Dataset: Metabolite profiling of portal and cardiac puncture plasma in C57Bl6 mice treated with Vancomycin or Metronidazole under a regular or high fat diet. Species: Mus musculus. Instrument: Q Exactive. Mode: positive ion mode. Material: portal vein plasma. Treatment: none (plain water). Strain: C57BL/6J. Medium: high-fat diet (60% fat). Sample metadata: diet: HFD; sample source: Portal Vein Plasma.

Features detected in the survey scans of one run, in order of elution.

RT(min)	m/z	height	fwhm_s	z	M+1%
4.04	184.985	1.9e5	43	-	-
4.05	121.039	4.2e5	10	-	-
4.06	136.061	1.3e6	11	-	-
4.06	202.106	7.3e5	9	1	13
4.06	251.089	6.8e5	12	-	-
4.06	354.064	6.3e5	11	-	-
4.06	284.052	3.0e5	10	-	-
4.06	223.116	1.8e5	11	-	-
4.07	133.054	1.9e5	1	-	-
4.07	169.085	2.1e5	16	-	-
4.07	104.045	2.0e5	5	-	-
4.08	74.096	1.6e6	21	-	-
4.08	107.052	2.8e5	11	-	-
4.09	116.053	2.3e6	2	-	-
4.09	138.090	2.5e5	9	-	-
4.09	147.050	1.8e5	31	-	-
4.09	130.049	1.2e6	12	-	-
4.09	133.054	7.4e5	2	-	-
4.09	221.091	1.9e5	18	-	-
4.10	115.045	4.3e5	2	-	-
4.10	135.064	9.4e5	2	-	-
4.10	190.106	7.3e5	11	-	-
4.10	73.039	5.6e5	2	-	-
4.10	189.061	3.7e5	19	-	-
4.10	146.055	2.5e5	12	-	-
4.11	188.073	1.6e6	20	1	9
4.11	194.047	1.4e6	8	-	-
4.11	219.075	9.5e5	47	-	-
4.11	116.047	6.2e5	2	-	-
4.11	342.246	4.3e5	11	-	-
4.11	679.121	4.3e5	7	1	41
4.11	147.076	4.1e5	9	-	-
4.11	72.044	3.4e5	4	-	-
4.11	697.205	2.6e5	10	-	-
4.11	232.189	2.4e5	7	-	-
4.11	178.052	2.3e5	6	-	-
4.11	172.096	1.9e5	10	-	-
4.11	88.039	1.9e5	4	-	-
4.11	115.046	3.9e5	1	-	-
4.11	667.135	3.1e5	8	-	-
